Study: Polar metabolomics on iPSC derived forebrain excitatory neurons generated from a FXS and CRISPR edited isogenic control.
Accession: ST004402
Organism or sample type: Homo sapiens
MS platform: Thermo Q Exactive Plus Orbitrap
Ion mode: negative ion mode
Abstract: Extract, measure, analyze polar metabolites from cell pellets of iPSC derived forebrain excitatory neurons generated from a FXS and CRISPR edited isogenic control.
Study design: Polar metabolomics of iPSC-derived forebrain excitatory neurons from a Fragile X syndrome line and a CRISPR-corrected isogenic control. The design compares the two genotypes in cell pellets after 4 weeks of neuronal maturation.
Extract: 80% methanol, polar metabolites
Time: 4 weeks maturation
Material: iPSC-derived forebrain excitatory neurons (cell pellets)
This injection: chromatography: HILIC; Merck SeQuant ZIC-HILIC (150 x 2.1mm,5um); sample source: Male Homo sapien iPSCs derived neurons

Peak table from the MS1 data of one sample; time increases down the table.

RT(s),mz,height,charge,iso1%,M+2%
232,182.963,7.3e4,-,-,-
232,94.037,3.9e4,-,-,-
232,220.101,3.3e4,-,-,-
234,212.057,1.1e5,-,-,-
234,108.044,9.7e4,-,-,-
234,201.041,7.2e4,-,-,-
234,215.104,6.6e4,-,-,-
234,72.008,5.4e4,-,-,-
234,107.060,5.2e4,-,-,-
234,228.100,4.5e4,-,-,-
234,290.116,4.5e4,-,-,-
234,154.025,4.4e4,-,-,-
234,197.046,4.3e4,-,-,-
234,111.044,4.1e4,-,-,-
234,255.088,3.7e4,-,-,-
235,117.020,2.3e5,-,-,-
235,126.019,8.4e4,-,-,-
235,144.066,5.3e4,-,-,-
235,166.017,4.7e4,-,-,-
235,163.025,3.7e4,-,-,-
235,182.056,3.5e4,-,-,-
237,217.109,5.0e4,-,-,-
237,126.055,4.9e4,-,-,-
238,155.070,8.4e4,-,-,-
238,194.056,4.7e4,-,-,-
238,137.939,4.5e4,-,-,-
240,224.104,2.0e5,-,-,-
240,147.075,4.6e4,-,-,-
240,151.039,4.3e4,-,-,-
240,85.039,4.3e4,-,-,-
241,136.990,1.0e5,-,-,-
241,95.979,4.9e4,-,-,-
243,145.013,4.5e4,-,-,-
243,248.973,3.6e4,-,-,-
244,80.010,3.8e4,-,-,-
245,117.020,2.4e5,-,-,-
245,106.043,7.1e4,-,-,-
245,238.073,6.4e4,-,-,-
245,92.013,6.0e4,-,-,-
245,176.065,6.0e4,-,-,-
245,113.023,5.9e4,-,-,-
245,190.081,5.7e4,-,-,-
245,127.075,5.0e4,-,-,-
245,112.003,4.9e4,-,-,-
245,123.038,4.7e4,-,-,-
245,127.014,4.5e4,-,-,-
245,137.939,4.5e4,-,-,-
245,94.037,4.5e4,-,-,-
245,226.092,4.1e4,-,-,-
245,227.057,3.4e4,-,-,-
247,188.046,4.7e4,-,-,-
247,99.055,3.4e4,-,-,-
247,167.045,3.2e4,-,-,-
248,312.011,4.5e4,-,-,-
250,129.018,1.1e5,-,-,-
250,115.002,9.6e4,-,-,-
250,127.039,3.5e4,-,-,-
251,115.039,1.6e5,-,-,-
253,162.959,1.2e5,-,-,-
253,154.086,6.4e4,-,-,-
253,122.966,6.3e4,-,-,-
253,188.939,4.5e4,-,-,-
253,160.087,3.9e4,-,-,-
254,103.039,7.7e4,-,-,-
254,188.082,5.8e4,-,-,-
254,125.071,4.4e4,-,-,-
256,106.036,6.6e4,-,-,-
256,109.003,6.3e4,-,-,-
256,200.002,6.3e4,-,-,-
256,141.030,6.2e4,-,-,-
256,176.065,5.1e4,-,-,-
256,180.041,4.7e4,-,-,-
256,106.037,3.9e4,-,-,-
256,204.052,3.7e4,-,-,-
257,117.020,2.0e5,-,-,-
257,106.044,6.9e4,-,-,-
257,174.030,6.4e4,-,-,-
257,119.048,5.4e4,-,-,-
257,141.020,5.1e4,-,-,-
257,194.905,4.4e4,-,-,-
257,232.120,3.4e4,-,-,-
257,163.014,3.4e4,-,-,-
259,151.039,4.6e4,-,-,-
259,179.093,4.0e4,-,-,-
260,164.001,1.0e5,-,-,-
260,206.046,8.0e4,-,-,-
260,165.018,5.3e4,-,-,-
260,95.979,4.9e4,-,-,-
260,185.154,4.2e4,-,-,-
260,178.081,3.7e4,-,-,-
261,122.024,8.3e4,-,-,-
261,189.089,7.2e4,-,-,-
261,116.034,7.1e4,-,-,-
261,155.045,6.5e4,-,-,-
261,182.056,6.1e4,-,-,-
261,168.041,6.1e4,-,-,-
261,171.030,6.1e4,-,-,-
261,217.084,5.9e4,-,-,-
261,164.057,5.4e4,-,-,-
261,136.998,5.2e4,-,-,-
261,221.104,5.1e4,-,-,-
261,188.046,4.8e4,-,-,-
261,153.066,4.6e4,-,-,-
261,192.041,4.6e4,-,-,-
261,233.068,4.5e4,-,-,-
261,198.041,3.8e4,-,-,-
263,189.041,1.0e5,-,-,-
263,228.932,9.7e4,-,-,-
263,119.043,9.4e4,-,-,-
263,106.048,7.2e4,-,-,-
263,126.030,6.9e4,-,-,-
263,141.020,6.9e4,-,-,-
263,110.071,6.2e4,-,-,-
263,175.025,5.8e4,-,-,-
263,186.067,5.4e4,-,-,-
263,163.070,5.3e4,-,-,-
263,206.068,5.2e4,-,-,-
263,103.029,5.1e4,-,-,-
263,127.075,4.7e4,-,-,-
263,136.039,4.7e4,-,-,-
263,325.108,4.5e4,-,-,-
263,168.077,4.5e4,-,-,-
263,211.081,4.3e4,-,-,-
263,217.109,4.2e4,-,-,-
263,285.111,4.1e4,-,-,-
263,147.075,4.0e4,-,-,-
263,148.014,3.7e4,-,-,-
263,229.092,3.4e4,-,-,-
264,122.975,7.4e4,-,-,-
264,103.998,5.6e4,-,-,-
264,154.946,4.8e4,-,-,-
264,211.062,3.8e4,-,-,-
264,207.052,3.7e4,-,-,-
266,220.101,1.4e5,-,-,-
266,129.045,5.7e4,-,-,-
266,152.082,5.5e4,-,-,-
266,124.039,5.4e4,-,-,-
266,188.065,4.3e4,-,-,-
266,134.894,3.4e4,-,-,-
269,468.129,1.2e5,-,-,-
270,132.011,9.3e4,-,-,-
270,234.063,5.6e4,-,-,-
270,79.956,5.1e4,-,-,-
270,137.939,3.8e4,-,-,-
272,117.020,1.8e5,-,-,-
272,155.001,7.5e4,-,-,-
272,120.032,4.6e4,-,-,-
272,173.065,3.5e4,-,-,-
273,240.085,1.6e5,-,-,-
273,220.059,6.3e4,-,-,-
273,145.059,4.7e4,-,-,-
273,175.025,4.3e4,-,-,-
273,107.060,3.8e4,-,-,-
273,72.008,3.5e4,-,-,-
274,199.098,5.4e4,-,-,-
274,194.905,4.7e4,-,-,-
274,144.043,4.2e4,-,-,-
274,103.029,3.5e4,-,-,-
275,303.081,9.1e4,-,-,-
276,437.214,1.6e5,1,22,3
276,281.099,9.9e4,-,-,-
276,459.197,5.3e4,1,20,-
276,322.077,3.3e4,-,-,-
277,88.039,1.9e5,-,-,-
277,113.023,4.6e4,-,-,-
277,94.037,4.1e4,-,-,-
277,302.060,3.4e4,-,-,-
277,163.050,3.4e4,-,-,-
277,179.093,3.3e4,-,-,-
279,146.081,1.0e5,-,-,-
279,262.067,7.5e4,-,-,-
282,117.020,2.0e5,-,-,-
282,243.081,8.3e4,-,-,-
282,178.073,6.9e4,-,-,-
282,137.054,6.7e4,-,-,-
282,76.987,6.5e4,-,-,-
282,217.084,5.9e4,-,-,-
282,141.030,5.8e4,-,-,-
282,123.066,5.7e4,-,-,-
282,192.088,5.7e4,-,-,-
282,152.082,5.0e4,-,-,-
282,125.071,4.6e4,-,-,-
282,110.071,4.0e4,-,-,-
283,76.003,2.2e5,-,-,-
283,185.111,8.3e4,-,-,-
283,164.065,7.6e4,-,-,-
283,84.044,5.9e4,-,-,-
283,176.065,5.5e4,-,-,-
283,201.041,4.7e4,-,-,-
283,124.059,4.2e4,-,-,-
283,93.019,3.9e4,-,-,-
285,84.950,1.0e5,-,-,-
285,168.041,5.5e4,-,-,-
285,73.016,5.3e4,-,-,-
286,127.014,5.7e4,-,-,-
286,198.041,4.8e4,-,-,-
286,92.013,4.6e4,-,-,-
286,167.107,4.3e4,-,-,-
286,251.079,4.3e4,-,-,-
287,130.050,1.6e5,-,-,-
287,164.057,7.1e4,-,-,-
287,171.030,4.7e4,-,-,-
287,80.010,3.8e4,-,-,-
287,174.086,3.3e4,-,-,-
287,85.039,3.3e4,-,-,-
289,117.020,2.1e5,-,-,-
289,210.088,9.6e4,-,-,-
289,106.036,7.2e4,-,-,-
289,126.030,6.7e4,-,-,-
289,190.081,5.0e4,-,-,-
289,179.093,4.9e4,-,-,-
289,214.092,4.1e4,-,-,-
289,94.037,4.0e4,-,-,-
289,221.068,3.3e4,-,-,-
289,235.083,3.1e4,-,-,-
290,166.017,1.1e5,-,-,-
290,163.112,6.2e4,-,-,-
290,185.154,3.8e4,-,-,-
292,181.050,1.5e5,-,-,-
292,167.107,6.3e4,-,-,-
292,314.101,4.5e4,-,-,-
292,151.039,4.3e4,-,-,-
292,405.165,3.8e4,-,-,-
293,146.045,9.0e4,-,-,-
295,117.020,2.1e5,-,-,-
295,164.062,9.9e4,-,-,-
295,106.044,6.5e4,-,-,-
295,208.062,5.2e4,-,-,-
295,156.066,4.7e4,-,-,-
296,141.020,8.0e4,-,-,-
296,235.073,7.8e4,-,-,-
296,182.012,5.1e4,-,-,-
296,306.058,5.0e4,-,-,-
296,265.148,4.3e4,-,-,-
296,123.901,4.0e4,-,-,-
296,93.027,3.9e4,-,-,-
296,352.136,1.1e5,-,-,-
296,375.160,8.4e4,-,-,-
296,408.142,6.6e4,1,14,-
298,204.064,2.1e5,-,-,-
298,391.126,9.1e4,1,16,-
298,186.067,5.9e4,-,-,-
298,139.061,4.8e4,-,-,-
298,174.030,4.7e4,-,-,-
298,163.039,4.6e4,-,-,-
298,190.081,4.6e4,-,-,-
298,92.013,3.8e4,-,-,-
298,356.159,3.1e4,-,-,-
299,170.996,2.1e5,-,-,-
299,180.066,1.8e5,-,-,-
299,338.037,1.7e5,-,-,-
299,243.062,6.9e4,-,-,-
299,140.071,6.6e4,-,-,-
299,162.055,6.2e4,-,-,-
299,215.105,5.7e4,-,-,-
299,216.052,5.2e4,-,-,-
299,160.087,4.4e4,-,-,-
299,112.003,4.4e4,-,-,-
299,125.071,4.1e4,-,-,-
299,192.088,4.1e4,-,-,-
299,236.079,3.8e4,-,-,-
299,103.029,3.7e4,-,-,-
299,385.071,3.3e4,-,-,-
300,192.066,1.7e5,-,-,-
300,190.061,1.0e5,-,-,-
300,165.068,8.1e4,-,-,-
300,215.057,7.5e4,-,-,-
300,165.018,7.2e4,-,-,-
300,155.045,6.4e4,-,-,-
300,538.194,5.5e4,-,-,-
300,188.082,5.1e4,-,-,-
300,132.867,4.8e4,-,-,-
300,353.115,4.7e4,1,19,-
300,148.070,4.7e4,-,-,-
300,457.097,4.4e4,1,22,-
300,188.046,4.2e4,-,-,-
300,288.047,3.9e4,-,-,-
300,255.088,3.8e4,-,-,-
300,282.052,3.3e4,-,-,-
300,245.104,3.2e4,-,-,-
300,269.104,3.2e4,-,-,-
302,174.041,6.1e4,-,-,-
302,284.031,3.8e4,-,-,-
303,117.020,1.9e5,-,-,-
303,72.008,7.2e4,-,-,-
303,194.905,7.1e4,-,-,-
303,416.098,7.0e4,-,-,-
303,214.109,6.4e4,-,-,-
303,123.066,5.6e4,-,-,-
303,139.006,5.4e4,-,-,-
303,256.120,4.7e4,-,-,-
303,179.093,3.7e4,-,-,-
303,110.071,3.4e4,-,-,-
303,236.124,3.3e4,-,-,-
305,211.097,6.6e4,-,-,-
305,106.048,6.2e4,-,-,-
305,186.041,5.3e4,-,-,-
305,151.039,4.5e4,-,-,-
306,135.970,1.1e5,-,-,-
306,126.055,3.6e4,-,-,-
306,267.066,3.6e4,-,-,-
306,79.956,3.3e4,-,-,-
306,310.029,4.8e4,-,-,-
308,124.014,5.0e4,-,-,-
308,163.039,3.8e4,-,-,-
308,133.991,3.6e4,-,-,-
309,117.020,2.0e5,-,-,-
309,207.052,5.8e4,-,-,-
309,96.044,5.2e4,-,-,-
309,194.056,4.1e4,-,-,-
309,240.143,3.5e4,-,-,-
311,172.957,2.0e5,-,-,-
311,328.045,1.4e5,-,-,-
311,220.101,4.4e4,-,-,-
311,190.081,3.9e4,-,-,-
311,127.075,3.5e4,-,-,-
311,80.010,3.5e4,-,-,-
311,204.052,3.3e4,-,-,-
312,170.081,4.2e4,-,-,-
312,127.014,4.1e4,-,-,-
313,199.037,6.6e4,-,-,-
313,155.045,4.7e4,-,-,-
313,208.062,4.5e4,-,-,-
313,211.081,4.3e4,-,-,-
313,149.071,4.2e4,-,-,-
315,228.932,8.7e4,-,-,-
315,116.034,8.7e4,-,-,-
315,100.984,8.6e4,-,-,-
315,154.946,7.8e4,-,-,-
315,78.958,6.3e4,-,-,-
315,176.093,5.1e4,-,-,-
315,168.040,4.9e4,-,-,-
315,312.011,4.7e4,-,-,-
315,152.082,3.9e4,-,-,-
315,173.065,3.8e4,-,-,-
315,124.059,3.8e4,-,-,-
315,139.061,3.5e4,-,-,-
315,202.109,3.3e4,-,-,-
316,162.959,1.5e5,-,-,-
316,168.049,6.4e4,-,-,-
316,113.023,4.2e4,-,-,-
316,153.066,4.1e4,-,-,-
318,122.966,5.2e4,-,-,-
318,220.101,3.3e4,-,-,-
319,199.098,6.1e4,-,-,-
319,215.082,5.6e4,-,-,-
319,214.092,4.6e4,-,-,-
319,188.046,4.2e4,-,-,-
319,188.939,3.9e4,-,-,-
319,226.092,3.8e4,-,-,-
319,163.050,3.4e4,-,-,-
321,117.020,2.4e5,-,-,-
321,109.003,6.3e4,-,-,-
321,100.998,5.9e4,-,-,-
321,141.029,5.0e4,-,-,-
321,168.041,5.0e4,-,-,-
321,171.030,4.8e4,-,-,-
321,121.003,4.8e4,-,-,-
321,124.014,4.5e4,-,-,-
321,124.039,4.4e4,-,-,-
321,185.154,4.2e4,-,-,-
321,120.032,4.1e4,-,-,-
321,192.088,4.1e4,-,-,-
321,119.048,4.1e4,-,-,-
321,180.041,3.9e4,-,-,-
321,112.003,3.7e4,-,-,-
321,163.070,3.7e4,-,-,-
321,89.025,3.3e4,-,-,-
322,92.013,5.4e4,-,-,-
322,182.056,5.0e4,-,-,-
322,242.068,4.9e4,-,-,-
322,152.082,4.8e4,-,-,-
322,175.025,4.4e4,-,-,-
322,221.067,3.8e4,-,-,-
322,79.956,3.1e4,-,-,-
324,206.046,5.5e4,-,-,-
324,73.016,3.8e4,-,-,-
324,136.998,3.3e4,-,-,-
325,103.039,1.0e5,-,-,-
325,84.044,5.3e4,-,-,-
325,165.018,3.9e4,-,-,-
326,251.032,5.3e4,-,-,-
326,235.953,3.8e4,-,-,-
327,273.076,4.9e4,-,-,-
328,225.926,4.1e4,-,-,-
328,127.075,3.4e4,-,-,-
329,244.897,6.2e4,-,-,-
329,96.976,5.1e4,-,-,-
329,109.003,3.9e4,-,-,-
329,211.081,3.4e4,-,-,-
331,281.051,1.5e5,1,6,-
331,243.899,1.1e5,-,-,-
331,245.895,5.4e4,-,-,-
331,171.030,4.8e4,-,-,-
331,190.081,4.0e4,-,-,-
331,206.068,4.0e4,-,-,-
331,344.051,3.7e4,-,-,-
331,279.085,3.1e4,-,-,-
332,218.054,6.5e4,-,-,-
332,582.151,4.4e4,-,-,-
